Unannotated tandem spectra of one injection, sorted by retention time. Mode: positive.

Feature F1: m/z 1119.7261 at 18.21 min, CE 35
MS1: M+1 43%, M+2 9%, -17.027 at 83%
799.6589;38 / 947.0264;17 / 1052.4663;24 / 1055.5388;100 / 1076.1019;10 / 1083.1899;24

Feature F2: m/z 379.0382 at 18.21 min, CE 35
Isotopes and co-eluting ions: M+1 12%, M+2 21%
309.9965;32 / 310.9903;100

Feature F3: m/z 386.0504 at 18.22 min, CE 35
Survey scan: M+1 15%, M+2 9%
208.9828;9 / 240.0290;8 / 256.9978;100 / 310.9581;12

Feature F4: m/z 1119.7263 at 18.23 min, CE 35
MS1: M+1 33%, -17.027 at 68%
782.7929;40 / 812.8062;100 / 994.5742;27 / 1005.9797;43 / 1008.8271;72 / 1091.1138;29

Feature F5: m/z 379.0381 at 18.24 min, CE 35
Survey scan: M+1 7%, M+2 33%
309.9287;31 / 310.8973;100

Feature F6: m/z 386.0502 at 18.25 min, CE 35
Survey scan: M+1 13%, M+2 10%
208.9918;10 / 240.0149;9 / 256.9637;100 / 310.9946;12

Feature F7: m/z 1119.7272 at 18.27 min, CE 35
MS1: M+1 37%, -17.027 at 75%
956.0396;30 / 965.1652;74 / 1019.6613;75 / 1061.4847;39 / 1096.8453;100

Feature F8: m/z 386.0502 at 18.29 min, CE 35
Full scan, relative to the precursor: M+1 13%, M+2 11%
209.0350;8 / 239.9427;9 / 257.0600;100 / 310.9976;10

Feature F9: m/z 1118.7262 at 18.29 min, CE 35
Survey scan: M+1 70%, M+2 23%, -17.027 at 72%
367.5077;27 / 833.3811;71 / 944.1489;12 / 1003.0270;100

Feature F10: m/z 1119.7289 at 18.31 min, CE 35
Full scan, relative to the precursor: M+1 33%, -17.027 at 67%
595.9772;30 / 785.7969;17 / 939.0068;100 / 963.6288;41

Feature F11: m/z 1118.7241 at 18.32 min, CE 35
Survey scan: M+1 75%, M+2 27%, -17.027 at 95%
563.7559;69 / 593.2902;46 / 892.6372;50 / 933.4489;100

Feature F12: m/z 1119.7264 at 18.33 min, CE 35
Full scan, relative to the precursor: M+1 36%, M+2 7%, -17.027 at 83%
499.2361;64 / 623.2706;100 / 870.1801;15

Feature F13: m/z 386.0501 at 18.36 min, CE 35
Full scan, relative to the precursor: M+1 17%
209.0141;8 / 240.0728;8 / 257.0077;100 / 310.9818;12

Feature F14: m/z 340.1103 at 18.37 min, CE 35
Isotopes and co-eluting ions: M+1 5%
147.0775;89 / 148.0622;100

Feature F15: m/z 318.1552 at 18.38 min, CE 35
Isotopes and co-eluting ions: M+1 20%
144.0902;30 / 157.1719;26 / 158.1285;62 / 175.1310;100 / 201.1796;5 / 240.1921;5 / 258.0758;26 / 259.2805;5 / 300.1689;98 / 301.1575;86

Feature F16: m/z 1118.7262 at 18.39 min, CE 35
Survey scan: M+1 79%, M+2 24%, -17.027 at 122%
971.4105;100

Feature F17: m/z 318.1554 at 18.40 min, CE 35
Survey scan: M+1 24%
144.0654;32 / 157.0978;21 / 158.1810;58 / 175.2171;97 / 201.1378;5 / 240.1334;5 / 258.2710;23 / 283.1413;3 / 300.2205;100 / 301.1918;81

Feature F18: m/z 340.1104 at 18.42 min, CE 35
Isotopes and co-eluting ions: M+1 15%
147.0630;15 / 148.1725;26 / 209.9900;17 / 210.9772;10 / 220.2346;8 / 278.3123;8 / 294.0658;9 / 304.1853;12 / 322.1160;100 / 325.1987;8

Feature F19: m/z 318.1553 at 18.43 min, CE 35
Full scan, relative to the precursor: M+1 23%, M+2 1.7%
144.0665;33 / 157.1259;23 / 158.1665;59 / 175.1693;100 / 201.2246;5 / 258.1988;22 / 300.2199;97 / 301.1777;80

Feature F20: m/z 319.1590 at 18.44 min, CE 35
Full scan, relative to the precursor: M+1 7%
144.1096;26 / 157.2015;20 / 158.1754;59 / 159.1861;16 / 175.1480;92 / 176.1602;24 / 258.2373;17 / 300.2390;66 / 301.2090;100 / 302.1736;42

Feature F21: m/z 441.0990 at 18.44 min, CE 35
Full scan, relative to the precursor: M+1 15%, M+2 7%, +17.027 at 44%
193.1246;31 / 235.1311;7 / 325.2647;14 / 326.2768;19 / 343.3699;30 / 344.0691;100 / 360.2730;11 / 422.3091;6 / 423.2410;5 / 423.9150;6

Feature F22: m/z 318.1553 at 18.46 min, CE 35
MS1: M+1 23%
144.0920;32 / 157.1154;26 / 158.1554;56 / 175.1654;100 / 201.0645;6 / 240.1728;4 / 258.2349;25 / 259.1822;3 / 300.1362;99 / 301.1375;88

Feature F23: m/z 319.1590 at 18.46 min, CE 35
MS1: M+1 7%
144.0755;27 / 157.1074;20 / 158.1413;61 / 159.1475;16 / 175.1593;91 / 176.1298;24 / 258.0886;18 / 300.1526;63 / 301.1414;100 / 302.1171;47

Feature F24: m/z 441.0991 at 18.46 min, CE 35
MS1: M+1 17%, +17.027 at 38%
182.2135;16 / 193.1508;20 / 298.1598;5 / 318.9093;5 / 325.1017;8 / 326.1753;24 / 343.8271;100 / 360.1891;11 / 380.3539;5 / 423.1725;7

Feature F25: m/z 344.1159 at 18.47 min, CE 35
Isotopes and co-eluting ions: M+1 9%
182.1325;100 / 276.1456;4

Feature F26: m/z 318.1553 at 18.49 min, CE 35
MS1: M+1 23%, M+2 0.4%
144.0566;32 / 157.1642;22 / 158.0949;66 / 175.1470;100 / 201.2386;6 / 239.1574;4 / 240.1876;5 / 258.1522;28 / 300.1733;80 / 301.1021;79

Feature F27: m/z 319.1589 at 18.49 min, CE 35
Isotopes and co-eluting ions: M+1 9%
144.1353;25 / 157.1806;20 / 158.1532;55 / 175.1452;84 / 176.1333;22 / 258.1063;16 / 259.0843;16 / 300.1513;55 / 301.1275;100 / 302.1406;44

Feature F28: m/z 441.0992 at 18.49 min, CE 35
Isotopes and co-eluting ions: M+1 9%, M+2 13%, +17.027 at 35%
193.0739;6 / 325.3118;3 / 326.3139;15 / 343.8882;100 / 352.2488;3 / 377.8991;4 / 395.2121;11 / 421.0885;4 / 423.2702;9 / 424.1831;5

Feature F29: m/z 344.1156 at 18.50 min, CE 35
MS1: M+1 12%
105.1430;6 / 182.0126;100 / 275.9604;8 / 326.0931;4

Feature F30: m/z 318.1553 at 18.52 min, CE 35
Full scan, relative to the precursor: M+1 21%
144.1751;33 / 157.1658;23 / 158.1523;58 / 175.1333;100 / 201.1996;4 / 240.1963;3 / 258.0882;23 / 259.1838;4 / 300.1540;91 / 301.2158;73

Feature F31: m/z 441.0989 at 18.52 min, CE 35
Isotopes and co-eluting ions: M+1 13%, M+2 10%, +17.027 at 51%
279.2297;5 / 309.2024;5 / 326.1793;13 / 334.8456;7 / 343.2980;18 / 343.9839;100 / 365.4322;6 / 367.0369;5 / 405.6752;6 / 423.4966;7

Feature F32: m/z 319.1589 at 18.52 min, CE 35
144.0748;29 / 157.1958;22 / 158.1620;58 / 159.1694;10 / 175.1426;95 / 258.1052;21 / 259.2058;12 / 300.1400;79 / 301.1113;100 / 302.2276;27

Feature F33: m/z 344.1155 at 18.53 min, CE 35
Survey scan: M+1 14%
182.1549;100 / 276.0862;9 / 326.0460;4 / 327.1375;3

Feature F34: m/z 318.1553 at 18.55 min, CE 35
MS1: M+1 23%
112.0535;4 / 144.1050;32 / 157.1442;25 / 158.2076;55 / 175.1931;100 / 201.0985;4 / 258.0858;31 / 259.0972;4 / 300.1447;89 / 301.1040;79

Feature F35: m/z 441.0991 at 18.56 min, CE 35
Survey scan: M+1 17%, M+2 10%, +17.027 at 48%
324.9521;17 / 326.1856;21 / 343.4128;35 / 344.0656;100 / 361.0635;14 / 377.0539;16 / 380.4118;18 / 418.2023;12 / 423.2166;32 / 425.0510;13

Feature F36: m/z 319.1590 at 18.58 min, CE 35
144.1017;28 / 157.1541;22 / 158.1548;60 / 175.1073;93 / 176.1729;19 / 258.1223;22 / 259.1365;13 / 300.1205;66 / 301.1731;100 / 302.1544;33

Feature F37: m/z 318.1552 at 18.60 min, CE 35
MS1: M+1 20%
144.1169;33 / 158.1650;52 / 175.1071;100 / 240.0520;4 / 258.2455;28 / 259.2753;3 / 300.1508;96 / 301.1510;80

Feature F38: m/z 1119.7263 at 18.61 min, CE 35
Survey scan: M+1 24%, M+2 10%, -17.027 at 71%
501.1400;16 / 881.4218;100 / 962.3875;77 / 988.2159;84 / 1091.5482;60 / 1101.5623;54

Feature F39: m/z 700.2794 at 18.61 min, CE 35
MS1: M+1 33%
235.0917;100 / 265.2265;9 / 323.2593;26 / 327.2363;8 / 341.0985;64 / 358.7111;13 / 520.0037;13 / 590.9864;12 / 623.1788;7 / 637.3508;8

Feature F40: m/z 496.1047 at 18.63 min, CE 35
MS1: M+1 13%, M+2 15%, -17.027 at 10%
351.2297;11 / 375.0957;100 / 389.7500;42 / 390.8174;17 / 398.9820;31 / 406.2072;36 / 417.0935;11 / 477.5711;29 / 478.5674;91 / 479.2777;88

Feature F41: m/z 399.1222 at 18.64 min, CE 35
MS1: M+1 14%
160.0969;27 / 237.0601;100 / 279.0552;4

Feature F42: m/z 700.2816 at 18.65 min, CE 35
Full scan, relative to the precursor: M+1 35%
208.0429;15 / 234.9976;100 / 268.1915;16 / 323.2397;39 / 341.0847;70 / 504.1570;12 / 549.4238;15 / 559.3153;19 / 585.9131;20 / 654.5270;21

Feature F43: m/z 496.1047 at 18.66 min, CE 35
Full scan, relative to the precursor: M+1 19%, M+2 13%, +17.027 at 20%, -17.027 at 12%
297.3202;9 / 370.6682;7 / 375.1836;6 / 375.9075;6 / 398.9038;29 / 436.0717;5 / 436.8699;12 / 452.1526;10 / 477.9447;20 / 478.9200;100

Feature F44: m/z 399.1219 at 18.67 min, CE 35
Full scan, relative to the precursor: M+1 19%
160.1213;25 / 237.0458;100 / 279.0361;3

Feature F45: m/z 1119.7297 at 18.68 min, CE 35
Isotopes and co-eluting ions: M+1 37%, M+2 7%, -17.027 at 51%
530.2280;100

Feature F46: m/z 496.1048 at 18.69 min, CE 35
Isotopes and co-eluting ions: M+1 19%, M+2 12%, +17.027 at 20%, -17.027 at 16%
291.2031;5 / 348.9498;12 / 350.1546;10 / 367.1503;5 / 374.7812;30 / 384.0898;7 / 398.8634;69 / 414.0979;9 / 478.0666;17 / 478.9511;100

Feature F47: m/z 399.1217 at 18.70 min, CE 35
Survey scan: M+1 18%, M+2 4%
160.1290;29 / 237.0684;100

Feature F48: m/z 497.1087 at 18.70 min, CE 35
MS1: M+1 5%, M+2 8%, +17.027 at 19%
160.0539;31 / 283.1515;9 / 353.0531;10 / 366.4059;11 / 374.9128;9 / 399.7291;14 / 451.2895;17 / 468.5013;8 / 479.0873;100 / 488.2798;23

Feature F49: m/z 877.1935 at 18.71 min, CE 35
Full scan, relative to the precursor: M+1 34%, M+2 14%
369.3238;30 / 505.1851;20 / 520.4227;53 / 610.6184;24 / 689.4005;20 / 736.6138;37 / 761.5947;23 / 762.9390;100 / 861.1440;56 / 864.4043;55

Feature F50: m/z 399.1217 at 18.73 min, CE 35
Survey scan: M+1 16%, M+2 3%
160.0738;27 / 237.0280;100

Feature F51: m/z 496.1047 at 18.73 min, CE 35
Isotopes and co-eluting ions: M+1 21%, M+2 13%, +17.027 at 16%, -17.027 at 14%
268.1622;21 / 297.2295;11 / 315.3102;7 / 334.2874;26 / 375.1856;21 / 398.8756;77 / 477.2912;31 / 478.1517;50 / 478.9877;100 / 486.3611;9

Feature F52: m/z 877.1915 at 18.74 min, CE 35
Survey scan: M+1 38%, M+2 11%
369.1687;16 / 421.2563;24 / 422.2551;29 / 517.3722;24 / 537.2810;14 / 549.9666;49 / 591.3761;31 / 730.2706;23 / 746.0576;34 / 828.3109;100

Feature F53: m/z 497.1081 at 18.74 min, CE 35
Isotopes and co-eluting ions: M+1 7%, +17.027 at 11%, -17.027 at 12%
160.1371;52 / 259.1118;12 / 374.9521;11 / 399.8753;55 / 421.1935;32 / 443.0662;25 / 451.8565;16 / 479.0483;100 / 479.7902;45 / 487.4347;7

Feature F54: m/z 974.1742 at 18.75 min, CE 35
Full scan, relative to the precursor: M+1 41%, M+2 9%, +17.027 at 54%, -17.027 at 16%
543.5165;9 / 631.2679;36 / 805.4762;8 / 814.0912;100 / 814.9263;30 / 849.1901;26 / 917.4666;42 / 919.4179;22 / 926.7625;7 / 955.3245;7

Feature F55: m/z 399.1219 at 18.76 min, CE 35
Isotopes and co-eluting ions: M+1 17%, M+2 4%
160.1317;28 / 237.0468;100

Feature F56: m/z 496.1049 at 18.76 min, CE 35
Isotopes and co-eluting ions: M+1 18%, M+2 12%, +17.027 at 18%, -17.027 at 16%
283.1977;10 / 305.1014;5 / 333.3945;5 / 350.4064;4 / 375.0634;14 / 398.8230;51 / 415.3274;5 / 459.4563;4 / 478.4607;100 / 479.3875;18

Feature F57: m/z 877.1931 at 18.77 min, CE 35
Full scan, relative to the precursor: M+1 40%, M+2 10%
439.9888;39 / 495.0300;50 / 519.3293;51 / 531.3156;100 / 665.5062;44 / 688.3974;48 / 749.6322;38 / 765.7789;52 / 792.8981;80 / 854.9437;38

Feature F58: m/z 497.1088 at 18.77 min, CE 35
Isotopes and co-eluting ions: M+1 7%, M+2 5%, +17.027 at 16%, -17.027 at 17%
159.9634;14 / 350.3127;24 / 375.2877;19 / 376.1664;16 / 399.9215;58 / 415.2433;16 / 453.4256;23 / 478.5462;87 / 479.3388;100 / 480.3007;15

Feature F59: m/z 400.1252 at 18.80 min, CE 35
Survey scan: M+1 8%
160.0959;16 / 161.1913;25 / 237.0028;42 / 238.0168;100 / 253.8234;5 / 271.0714;29 / 280.0869;5 / 323.1837;4 / 325.0765;4 / 381.9043;7

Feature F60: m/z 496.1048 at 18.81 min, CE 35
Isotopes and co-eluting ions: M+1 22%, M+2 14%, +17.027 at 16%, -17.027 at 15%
262.3304;11 / 283.1534;9 / 333.8842;15 / 348.2924;14 / 349.1954;13 / 373.4178;15 / 375.0720;27 / 398.8320;85 / 478.3122;80 / 479.0945;100

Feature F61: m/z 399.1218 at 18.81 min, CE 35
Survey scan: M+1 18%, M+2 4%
160.1154;28 / 237.0858;100 / 279.0771;3

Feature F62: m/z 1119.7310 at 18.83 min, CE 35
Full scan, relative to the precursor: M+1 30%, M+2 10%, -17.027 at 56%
325.1069;100

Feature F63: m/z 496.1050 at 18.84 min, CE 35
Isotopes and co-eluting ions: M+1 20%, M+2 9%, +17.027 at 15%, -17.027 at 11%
282.1744;10 / 327.2581;8 / 333.1267;8 / 375.0271;31 / 398.7826;10 / 476.0891;11 / 478.2767;47 / 479.2304;100 / 482.1775;27 / 487.0472;8

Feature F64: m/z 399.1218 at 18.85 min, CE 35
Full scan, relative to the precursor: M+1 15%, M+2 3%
160.1894;27 / 237.0790;100 / 279.1912;4

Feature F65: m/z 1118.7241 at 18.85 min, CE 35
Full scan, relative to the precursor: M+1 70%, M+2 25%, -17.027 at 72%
500.1555;95 / 821.7512;100 / 1029.5206;47

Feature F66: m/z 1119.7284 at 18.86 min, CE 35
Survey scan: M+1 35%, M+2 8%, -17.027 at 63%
609.3117;33 / 647.9553;14 / 735.3279;22 / 855.6927;100 / 1021.4944;97

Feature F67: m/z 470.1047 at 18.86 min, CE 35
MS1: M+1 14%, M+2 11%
162.1186;24 / 323.9223;100

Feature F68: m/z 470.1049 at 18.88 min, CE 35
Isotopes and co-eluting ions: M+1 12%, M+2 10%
162.0807;23 / 324.0096;100

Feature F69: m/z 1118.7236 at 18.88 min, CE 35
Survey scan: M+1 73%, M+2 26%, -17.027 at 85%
640.4387;100

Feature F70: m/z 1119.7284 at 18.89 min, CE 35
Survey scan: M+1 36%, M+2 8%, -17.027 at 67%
511.1967;13 / 759.1574;26 / 868.4514;79 / 877.5491;12 / 957.4551;47 / 1052.2035;100 / 1086.3428;14 / 1087.4575;20

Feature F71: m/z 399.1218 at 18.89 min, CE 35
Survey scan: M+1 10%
160.0289;25 / 237.1452;100 / 279.1099;10 / 367.3543;3

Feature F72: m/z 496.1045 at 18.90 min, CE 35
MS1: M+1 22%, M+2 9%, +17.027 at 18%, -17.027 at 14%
213.2220;9 / 346.8094;6 / 375.1883;13 / 394.1021;10 / 399.1572;12 / 406.3785;9 / 418.2505;12 / 477.6941;23 / 478.9380;100 / 486.8752;7

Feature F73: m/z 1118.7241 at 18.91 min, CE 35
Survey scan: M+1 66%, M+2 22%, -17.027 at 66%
719.4901;81 / 956.1761;27 / 1013.5967;100 / 1019.7349;85 / 1100.6146;68

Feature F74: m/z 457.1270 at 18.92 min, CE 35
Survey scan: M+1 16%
277.0528;7 / 295.1108;100 / 337.0563;9 / 361.1112;18 / 373.0646;8 / 385.0724;4 / 403.0406;16 / 421.0616;11 / 439.0104;54

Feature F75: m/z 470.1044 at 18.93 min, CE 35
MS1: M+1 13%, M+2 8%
162.1754;24 / 323.9700;100

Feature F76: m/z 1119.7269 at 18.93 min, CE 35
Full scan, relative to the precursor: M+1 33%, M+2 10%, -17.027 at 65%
511.1173;12 / 547.6300;27 / 609.5435;24 / 624.3419;46 / 970.1913;15 / 1076.3716;24 / 1087.0538;100 / 1091.6658;31

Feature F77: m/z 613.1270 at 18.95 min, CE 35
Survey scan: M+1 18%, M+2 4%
410.0184;100

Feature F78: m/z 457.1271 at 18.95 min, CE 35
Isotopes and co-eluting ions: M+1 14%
277.1076;7 / 295.0439;100 / 319.0463;5 / 337.1174;11 / 361.1298;17 / 373.0471;4 / 385.1355;4 / 403.1996;14 / 421.1007;7 / 439.0045;48

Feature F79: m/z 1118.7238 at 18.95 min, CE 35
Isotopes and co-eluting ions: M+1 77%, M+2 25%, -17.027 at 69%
424.1887;100 / 915.3722;82

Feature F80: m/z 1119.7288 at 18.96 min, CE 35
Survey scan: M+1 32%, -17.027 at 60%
486.3583;58 / 487.5173;45 / 601.2114;32 / 748.2188;80 / 821.1104;61 / 909.5205;100 / 946.5614;97 / 1030.7998;34 / 1101.2412;87

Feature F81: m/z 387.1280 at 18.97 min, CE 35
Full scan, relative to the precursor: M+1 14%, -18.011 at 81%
369.0020;100

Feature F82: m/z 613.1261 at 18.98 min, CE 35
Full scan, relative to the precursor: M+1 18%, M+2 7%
410.0707;100

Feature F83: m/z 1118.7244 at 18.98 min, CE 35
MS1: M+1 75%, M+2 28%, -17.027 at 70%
623.3826;100

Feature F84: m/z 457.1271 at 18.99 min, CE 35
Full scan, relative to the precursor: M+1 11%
277.1323;6 / 295.1437;100 / 319.1295;3 / 337.0831;13 / 361.0205;15 / 373.2924;5 / 402.9842;17 / 421.0944;10 / 438.9595;54

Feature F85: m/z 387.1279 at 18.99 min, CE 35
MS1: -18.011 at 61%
369.0260;100

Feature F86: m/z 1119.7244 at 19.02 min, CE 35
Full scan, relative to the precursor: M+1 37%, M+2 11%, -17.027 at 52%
582.9969;21 / 701.1825;100 / 890.7278;89

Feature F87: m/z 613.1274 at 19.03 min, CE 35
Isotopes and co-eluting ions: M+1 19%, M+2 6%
409.9995;100 / 450.2745;3 / 451.3474;5

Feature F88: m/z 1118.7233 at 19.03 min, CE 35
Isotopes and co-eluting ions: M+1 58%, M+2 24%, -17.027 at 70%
538.5690;37 / 681.6030;97 / 1086.2731;94 / 1090.5289;100

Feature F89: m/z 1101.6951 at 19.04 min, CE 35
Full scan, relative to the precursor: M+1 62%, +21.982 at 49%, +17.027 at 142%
339.0635;5 / 485.2700;22 / 486.2222;8 / 607.2778;11 / 647.2587;25 / 665.2384;100 / 891.4829;6 / 892.5093;5 / 1043.3702;18 / 1083.5289;30

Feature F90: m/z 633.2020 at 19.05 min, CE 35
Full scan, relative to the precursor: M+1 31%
291.1238;20 / 309.1448;37 / 452.9915;7 / 471.0574;100

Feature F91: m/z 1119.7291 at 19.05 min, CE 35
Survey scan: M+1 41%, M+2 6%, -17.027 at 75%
582.2582;56 / 612.1591;25 / 835.6697;86 / 922.4834;40 / 1048.3826;63 / 1069.2151;64 / 1076.4583;88 / 1087.5795;100 / 1100.8076;89

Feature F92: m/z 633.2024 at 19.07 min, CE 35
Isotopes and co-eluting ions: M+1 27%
291.0797;19 / 308.3801;7 / 309.0897;42 / 453.2522;6 / 470.4698;10 / 471.1104;100

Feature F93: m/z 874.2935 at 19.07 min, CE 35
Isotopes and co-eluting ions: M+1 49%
588.8232;22 / 632.8571;33 / 647.4889;25 / 654.9472;25 / 721.8519;57 / 744.1511;61 / 798.3515;28 / 800.4349;100 / 822.9599;44 / 848.6054;50

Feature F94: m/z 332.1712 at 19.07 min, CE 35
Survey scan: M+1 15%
144.1676;31 / 172.1439;52 / 189.2066;39 / 240.1859;3 / 258.1767;100 / 259.1667;4 / 284.1645;4 / 301.2368;24 / 314.2079;26 / 315.2627;55

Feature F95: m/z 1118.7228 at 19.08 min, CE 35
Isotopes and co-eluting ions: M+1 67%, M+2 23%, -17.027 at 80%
594.6829;70 / 755.8109;100 / 1003.2607;81

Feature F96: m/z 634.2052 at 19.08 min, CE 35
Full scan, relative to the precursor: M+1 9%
291.0211;10 / 292.2236;17 / 309.0323;26 / 309.9359;21 / 326.2077;3 / 454.1071;8 / 471.1273;26 / 472.1005;100

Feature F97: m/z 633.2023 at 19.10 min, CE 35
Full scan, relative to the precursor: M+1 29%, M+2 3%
291.1017;15 / 308.9169;58 / 453.2412;3 / 470.9745;100

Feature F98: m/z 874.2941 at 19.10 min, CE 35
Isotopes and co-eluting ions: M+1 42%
633.0976;61 / 730.0845;55 / 743.9394;75 / 791.9201;82 / 794.5805;52 / 799.3934;83 / 800.8434;49 / 831.6561;35 / 842.6395;39 / 852.0200;100

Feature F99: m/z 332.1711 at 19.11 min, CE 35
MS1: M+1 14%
144.1723;37 / 158.1281;11 / 172.1522;56 / 189.2289;47 / 240.1735;4 / 258.1712;100 / 259.2281;5 / 301.1766;22 / 314.2423;28 / 315.1961;64

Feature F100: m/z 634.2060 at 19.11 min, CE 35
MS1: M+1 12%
216.1285;3 / 291.0092;6 / 292.1833;12 / 309.0092;35 / 309.9869;26 / 454.1908;8 / 471.0314;34 / 472.0840;100

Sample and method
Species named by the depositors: Brassica oleracea var. capitata
Instrument: LTQ-FT (Thermo Fisher Scientific)
Sample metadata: cultivar: Kanpachi; tissue: leaf; organism: Brassica oleracea var. capitata
Project: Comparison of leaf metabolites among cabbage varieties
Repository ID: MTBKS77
